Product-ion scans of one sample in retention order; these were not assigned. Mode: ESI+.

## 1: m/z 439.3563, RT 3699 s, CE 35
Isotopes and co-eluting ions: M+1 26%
strong (>30%): 191.157 203.169 393.391
medium (5-30%): 189.226 201.160 217.182 231.149 247.196 249.212 287.262 315.294 421.415
weak (<5%): 148.964 420.746

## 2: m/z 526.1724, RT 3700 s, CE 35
strong (>30%): 482.151 508.280
medium (5-30%): 182.936 236.731 273.304 276.249 304.129 319.351 323.173 354.108 364.267 367.385 388.089 397.253 423.521 437.202 441.269 452.347 464.966 491.278 507.360 509.017

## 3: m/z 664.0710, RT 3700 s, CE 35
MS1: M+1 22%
strong (>30%): 486.112 587.947
medium (5-30%): 426.042 531.862 570.041 581.968 600.016 617.924 645.346 646.313
weak (<5%): 487.289

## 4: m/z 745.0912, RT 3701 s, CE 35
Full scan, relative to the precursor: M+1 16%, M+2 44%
strong (>30%): 704.061
medium (5-30%): 601.648 720.794 721.416 727.372
weak (<5%): 532.026 642.336

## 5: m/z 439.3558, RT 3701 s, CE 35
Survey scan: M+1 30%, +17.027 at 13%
strong (>30%): 191.147 203.200
medium (5-30%): 201.137 205.087 217.229 231.256 247.275 249.110 393.411 421.188
weak (<5%): 177.195 188.986 245.267 287.184

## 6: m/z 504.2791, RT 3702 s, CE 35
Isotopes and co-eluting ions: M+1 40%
strong (>30%): 209.161 269.953 468.957 486.256 487.190
medium (5-30%): 168.989 220.856 234.191 237.217 243.050 328.091 355.352 370.340 376.396 399.210 423.252 428.910 436.451 461.247 467.783 471.337 488.800

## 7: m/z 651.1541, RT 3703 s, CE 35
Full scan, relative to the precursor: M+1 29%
strong (>30%): 271.048 272.068 520.220
medium (5-30%): 434.023 519.116 566.009
weak (<5%): 476.151

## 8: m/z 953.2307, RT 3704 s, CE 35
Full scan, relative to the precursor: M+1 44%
strong (>30%): 271.144 273.232 306.975 359.119 395.057 541.284 604.423 821.260 898.547 917.127
medium (5-30%): 433.326 441.156 453.103 459.115 522.501 529.311 601.081 613.066 705.202 773.836 807.624 909.625

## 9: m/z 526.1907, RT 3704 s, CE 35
strong (>30%): 482.260 491.182 508.047 509.028
medium (5-30%): 165.084 191.069 295.358 309.244 334.006 336.662 342.770 365.307 380.193 395.483 434.422 445.653 471.838 474.139 490.323 492.495 494.175 506.915

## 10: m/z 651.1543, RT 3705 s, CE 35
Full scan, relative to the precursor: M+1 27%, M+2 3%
strong (>30%): 271.023 272.035 520.146
medium (5-30%): 434.119 476.134 519.081 566.203

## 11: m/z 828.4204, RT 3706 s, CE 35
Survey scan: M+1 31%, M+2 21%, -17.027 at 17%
strong (>30%): 301.142 325.115 361.722 412.214 453.538 469.372 549.577 570.507 615.221 616.420 630.845 650.101 652.170 742.755 793.112 810.153
medium (5-30%): 451.314 454.329 534.276 569.466 778.495 782.189

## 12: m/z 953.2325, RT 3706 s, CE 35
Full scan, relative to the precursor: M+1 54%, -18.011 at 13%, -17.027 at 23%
strong (>30%): 305.206 395.045 529.052 571.478 664.059 774.322 818.501 867.348 875.810 909.528 914.600 934.493 935.375
medium (5-30%): 297.368 423.297 435.045 491.465 539.440 549.278 628.182 639.149 685.373

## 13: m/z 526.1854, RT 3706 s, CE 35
strong (>30%): 445.372 480.069 507.182 508.235 516.614
medium (5-30%): 176.828 179.206 237.014 352.043 358.190 365.115 392.207 405.365 435.400 442.684 463.383 465.242 466.338 467.198 468.206 482.301 494.119

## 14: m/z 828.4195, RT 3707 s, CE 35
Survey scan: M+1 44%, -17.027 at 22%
strong (>30%): 544.306 615.391 616.303 631.176 666.544 793.106 793.750 810.037 811.191
medium (5-30%): 272.103 300.969 413.094 469.161 509.919 617.605 629.756 695.879 762.247 781.852 784.492 803.490 819.087

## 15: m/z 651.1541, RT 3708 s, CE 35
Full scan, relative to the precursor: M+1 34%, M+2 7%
strong (>30%): 271.058 272.170 520.193
medium (5-30%): 434.143 519.069 566.120
weak (<5%): 476.189

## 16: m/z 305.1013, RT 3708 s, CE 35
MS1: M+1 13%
strong (>30%): 202.991

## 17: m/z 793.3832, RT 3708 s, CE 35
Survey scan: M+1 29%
strong (>30%): 307.297 323.248 341.227 391.203 415.316 433.306 451.275 469.187 631.194
medium (5-30%): 233.094 267.189 275.127 309.300 321.206 325.402 349.387 359.274 361.211 377.282 397.389 613.094 775.076

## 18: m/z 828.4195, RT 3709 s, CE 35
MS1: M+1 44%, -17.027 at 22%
strong (>30%): 301.036
medium (5-30%): 286.099 324.910 326.401 410.247 430.961 454.926 470.254 519.087 614.373 649.505 667.358 695.098 697.152 732.409 742.625 802.257 809.755 811.294
weak (<5%): 791.388

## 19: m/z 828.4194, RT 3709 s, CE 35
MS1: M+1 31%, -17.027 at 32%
strong (>30%): 325.258 469.268 631.289 793.172
medium (5-30%): 307.109 339.018 359.292 371.359 500.255 520.050 529.070 594.202 615.346 616.506 630.160 647.241 665.133 700.226 738.322 761.545 771.066 810.122

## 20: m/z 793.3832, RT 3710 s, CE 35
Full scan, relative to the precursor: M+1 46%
strong (>30%): 307.225 349.331 391.294 415.341 433.193 451.294 469.328 631.284
medium (5-30%): 235.278 299.286 305.279 323.213 325.210 341.254 347.413 359.237 377.305 397.400 613.365 752.080 761.310 775.318

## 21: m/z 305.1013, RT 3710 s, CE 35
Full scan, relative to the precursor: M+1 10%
strong (>30%): 202.967

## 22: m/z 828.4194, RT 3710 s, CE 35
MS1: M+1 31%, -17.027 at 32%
strong (>30%): 301.073 697.119 811.139
medium (5-30%): 271.171 297.133 419.259 449.479 463.337 520.986 600.148 646.581 667.156 668.059 695.159 705.533 742.212 762.849 784.635 793.820 794.496 804.006 819.775

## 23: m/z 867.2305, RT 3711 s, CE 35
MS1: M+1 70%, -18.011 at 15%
strong (>30%): 478.301 559.579 575.341 581.333 583.637 652.236 684.411 686.193 706.132 763.484 824.607 830.331 832.175 850.436
medium (5-30%): 270.080 280.874 282.920 447.292 598.254 605.823 692.540 840.706

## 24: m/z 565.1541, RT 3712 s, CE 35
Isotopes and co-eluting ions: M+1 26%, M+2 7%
strong (>30%): 271.029 433.074

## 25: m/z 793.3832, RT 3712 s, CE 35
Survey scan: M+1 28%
strong (>30%): 307.151 349.355 415.233 433.319 451.231 469.235 631.273
medium (5-30%): 271.151 273.103 287.134 305.274 323.302 324.867 341.253 359.294 373.215 391.458 403.315 463.319 613.180 649.556 775.260

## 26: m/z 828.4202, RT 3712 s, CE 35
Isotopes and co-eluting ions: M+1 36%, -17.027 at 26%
strong (>30%): 271.164 301.179 313.336 449.350 487.832 665.629 696.916 793.812 802.177 811.426
medium (5-30%): 325.350 355.034 431.230 469.509 499.067 570.227 600.882 699.968 737.026 785.176 792.986 794.429

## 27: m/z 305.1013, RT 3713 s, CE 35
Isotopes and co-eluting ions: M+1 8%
strong (>30%): 202.981

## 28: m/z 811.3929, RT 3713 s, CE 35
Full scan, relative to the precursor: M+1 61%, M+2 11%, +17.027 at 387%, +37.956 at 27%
strong (>30%): 549.142 553.289 677.534 730.445 793.014
medium (5-30%): 242.983 272.050 363.229 492.009 579.324 585.305 593.174 617.509 649.487 652.568 719.447 723.173 753.600 767.551 768.303 775.194 793.715

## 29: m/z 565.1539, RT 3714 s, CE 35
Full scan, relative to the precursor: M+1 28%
strong (>30%): 271.159 433.024

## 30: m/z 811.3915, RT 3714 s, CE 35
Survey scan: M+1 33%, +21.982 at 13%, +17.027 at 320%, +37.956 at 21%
strong (>30%): 549.376 587.525 601.100 605.393 645.108 652.947 657.426 660.683 677.410 682.491 689.227 705.110 707.417 736.060 737.238 764.411 778.377 779.271 793.285 793.903
medium (5-30%): 535.045 579.552

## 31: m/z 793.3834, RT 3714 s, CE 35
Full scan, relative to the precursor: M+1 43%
strong (>30%): 307.103 350.290 415.323 416.266 434.393 469.216 632.281 776.164
medium (5-30%): 310.336 324.225 341.182 342.407 359.208 366.399 433.208 451.160 452.309 470.382 560.577 690.936 719.243 759.042

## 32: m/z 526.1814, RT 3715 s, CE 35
strong (>30%): 438.539 466.359 467.042 490.411 508.149 509.187 516.938
medium (5-30%): 170.927 177.153 238.258 271.039 283.210 286.991 304.252 338.992 371.040 379.252 389.177 432.320 481.062 482.286 512.005

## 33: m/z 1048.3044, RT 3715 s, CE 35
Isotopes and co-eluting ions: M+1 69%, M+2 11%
strong (>30%): 885.375 886.486 1030.446
medium (5-30%): 520.136 640.659 724.045 737.914 738.780 757.149 849.402 867.403 884.258 909.209 918.362 954.805 1004.224 1012.581 1018.753 1028.676 1029.516
weak (<5%): 960.502 1027.390

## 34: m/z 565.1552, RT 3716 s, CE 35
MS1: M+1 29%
strong (>30%): 271.016 433.160

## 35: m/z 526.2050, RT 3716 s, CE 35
strong (>30%): 151.090 238.275 290.260 314.980 332.145 370.272 379.349 391.469 392.268 422.327 433.212 436.334 445.239 454.445 485.951 490.161 507.511 508.411 509.777 517.950
medium (5-30%): 270.182 512.055

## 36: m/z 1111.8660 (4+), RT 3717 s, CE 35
strong (>30%): 704.843 1012.687 1518.288 1519.001
medium (5-30%): 591.827 639.759 648.388 705.526 1050.265 1363.857 1380.589 1408.794 1574.807
weak (<5%): 746.524 998.388 1050.900 1486.597

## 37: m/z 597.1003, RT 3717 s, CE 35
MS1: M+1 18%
strong (>30%): 433.142 553.097 579.423
medium (5-30%): 302.006 311.063 389.130 411.361 435.415 446.227 456.442 465.164 466.260 469.311 507.549 511.271 522.427 525.402 537.244 555.149 568.965 578.135 578.810

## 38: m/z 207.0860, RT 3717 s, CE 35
strong (>30%): 133.038 151.072 188.994
medium (5-30%): 88.956 128.854 145.075 147.022 176.043 177.116 179.003
weak (<5%): 136.982 161.081 165.075

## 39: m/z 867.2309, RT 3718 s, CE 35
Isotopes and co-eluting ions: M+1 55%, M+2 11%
strong (>30%): 519.593 591.275 634.548 705.521 776.586 813.030 842.759 844.641
medium (5-30%): 301.086 342.899 349.140 472.144 497.259 581.341 616.335 618.673 702.381 704.227 747.062 823.609 839.900 849.429

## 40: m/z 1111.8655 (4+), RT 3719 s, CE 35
strong (>30%): 1518.596
medium (5-30%): 639.490 648.393 695.959 704.903 859.642 1012.868 1363.908 1408.691
weak (<5%): 591.908 1574.825 1575.616

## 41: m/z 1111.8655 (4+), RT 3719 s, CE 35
strong (>30%): 1012.645 1518.312
medium (5-30%): 505.831 591.898 648.148 696.660 704.984 803.000 858.998 923.182 926.537 947.446 1093.441 1178.852 1353.761 1363.818 1519.344 1542.711
weak (<5%): 555.461 1042.778 1408.305 1577.110

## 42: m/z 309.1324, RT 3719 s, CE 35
strong (>30%): 203.024 213.100
medium (5-30%): 146.944 198.965 217.102 229.093 244.983 263.125 273.128 291.211
weak (<5%): 119.093 126.941

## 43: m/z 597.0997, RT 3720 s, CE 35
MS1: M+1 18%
strong (>30%): 433.055 553.120 579.303
medium (5-30%): 301.246 353.030 375.421 389.053 444.443 450.331 503.211 511.473 525.248 537.462 538.375 539.536 549.628 550.602 555.093 569.365
weak (<5%): 291.093 523.207 561.312

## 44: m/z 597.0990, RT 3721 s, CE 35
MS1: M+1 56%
strong (>30%): 433.162 553.127 579.247
medium (5-30%): 244.058 270.998 295.200 302.088 351.206 380.728 389.039 432.394 506.789 521.294 523.154 536.964 539.327 565.147 568.494 578.508
weak (<5%): 430.243 444.024 561.568

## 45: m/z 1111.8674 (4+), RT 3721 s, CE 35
strong (>30%): 704.908 1012.633 1518.453
medium (5-30%): 648.298 696.066 1363.894 1408.560 1409.305 1519.466
weak (<5%): 648.989 859.447 1013.508 1364.543 1575.156

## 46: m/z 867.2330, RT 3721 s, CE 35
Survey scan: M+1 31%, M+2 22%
strong (>30%): 450.112 515.542 519.116 735.450 831.653 849.110
medium (5-30%): 309.075 358.983 449.371 461.311 543.444 566.108 587.312 605.193 611.194 690.590 830.463 848.293

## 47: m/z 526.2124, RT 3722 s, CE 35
strong (>30%): 490.183 508.308
medium (5-30%): 181.040 192.943 223.168 269.207 301.154 308.290 364.088 380.867 391.280 393.313 396.331 419.304 430.346 443.967 450.982 467.486 468.094 493.243 507.258 515.150

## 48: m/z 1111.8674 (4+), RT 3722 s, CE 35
strong (>30%): 704.960 1518.332
medium (5-30%): 591.816 753.140 812.903 1012.639 1050.670 1093.363 1094.478 1408.826
weak (<5%): 519.207 611.379 640.366 648.081 697.425

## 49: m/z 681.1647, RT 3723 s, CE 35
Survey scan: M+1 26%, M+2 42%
strong (>30%): 301.184 549.124
medium (5-30%): 286.177 595.133
weak (<5%): 463.183

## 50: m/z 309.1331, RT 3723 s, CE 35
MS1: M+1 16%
strong (>30%): 203.070 213.130
medium (5-30%): 199.076 217.125 229.141 245.146 273.150 290.681 291.300
weak (<5%): 126.949 147.087 263.100

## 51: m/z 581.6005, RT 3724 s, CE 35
strong (>30%): 287.355 341.123 373.289 417.130 537.277 563.414
medium (5-30%): 267.111 309.776 363.333 365.210 414.404 419.304 430.234 443.392 449.180 500.772 520.450 528.363 535.352 545.182 564.289 572.889

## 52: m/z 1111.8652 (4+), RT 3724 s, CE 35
strong (>30%): 704.988 1518.573
medium (5-30%): 591.802 648.300 1012.850 1363.953 1408.750 1519.377 1575.492
weak (<5%): 1413.518

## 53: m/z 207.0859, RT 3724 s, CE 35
strong (>30%): 133.010 151.073 189.060
medium (5-30%): 88.993 111.001 128.853 144.976 146.845 165.103 176.116 190.906
weak (<5%): 149.077 160.960 179.040

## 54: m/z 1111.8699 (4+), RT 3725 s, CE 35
strong (>30%): 704.878 1518.283 1518.955
medium (5-30%): 592.141 639.250 648.343 696.095 705.532 859.532 1012.631 1050.695 1363.935 1408.895 1574.867
weak (<5%): 860.143 1013.524 1295.710 1575.546

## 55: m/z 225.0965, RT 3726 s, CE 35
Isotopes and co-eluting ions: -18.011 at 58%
strong (>30%): 207.007 209.102
medium (5-30%): 99.990 104.864 146.991 149.015 162.883 165.050 179.036 182.884 183.961 189.014 197.194 208.118

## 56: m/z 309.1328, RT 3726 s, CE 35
strong (>30%): 203.079 213.058
medium (5-30%): 147.078 199.137 217.181 229.092 245.057 273.020 290.939
weak (<5%): 227.034 255.170 263.155

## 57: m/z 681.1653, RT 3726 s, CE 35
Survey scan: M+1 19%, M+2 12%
strong (>30%): 301.106 549.084
medium (5-30%): 286.057 595.192
weak (<5%): 463.124

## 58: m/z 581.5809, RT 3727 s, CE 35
strong (>30%): 287.123 404.919 416.968 537.191 563.288 564.163
medium (5-30%): 237.090 241.071 373.283 383.346 419.203 423.428 435.359 493.108 494.097 500.887 521.395 535.327 545.662 546.418 549.114 553.158

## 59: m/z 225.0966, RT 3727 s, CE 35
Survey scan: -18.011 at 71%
strong (>30%): 184.023 206.989 208.980
medium (5-30%): 104.978 123.023 146.933 165.084 179.122 181.052 183.129 189.094 197.043 208.098 210.117
weak (<5%): 204.131

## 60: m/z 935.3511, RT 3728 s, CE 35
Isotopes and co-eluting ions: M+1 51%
strong (>30%): 271.169 519.142
medium (5-30%): 433.209 669.364 687.218 917.270
weak (<5%): 773.486

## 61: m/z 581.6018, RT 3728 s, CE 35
strong (>30%): 373.302 384.224 405.310 417.142 418.387 449.171 491.588 500.610 527.970 537.245 563.217 564.064
medium (5-30%): 287.134 399.273 406.387 493.683 520.314 521.177 538.154 545.406 553.379 571.842

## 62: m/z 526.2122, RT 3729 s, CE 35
strong (>30%): 508.217
medium (5-30%): 206.006 212.164 260.228 308.053 321.037 361.144 377.453 381.018 392.258 410.390 438.262 442.076 452.896 462.504 463.331 467.134 482.486 490.124 491.374 498.155 509.295

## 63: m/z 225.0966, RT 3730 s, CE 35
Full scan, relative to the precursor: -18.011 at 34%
strong (>30%): 206.986 209.097
medium (5-30%): 105.033 147.032 165.119 179.148 182.891 183.869 189.228 196.934 208.086
weak (<5%): 123.102 204.068

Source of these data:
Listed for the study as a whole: Petroselinum crispum, blank sample
Mass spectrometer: LTQ-FT (Thermo Fisher Scientific)
Run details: tissue: shoot; organism: Petroselinum crispum; cultivar: Paramount; treatment: greenhouse grown
Study: LC-MS analysis of parsley
Accession: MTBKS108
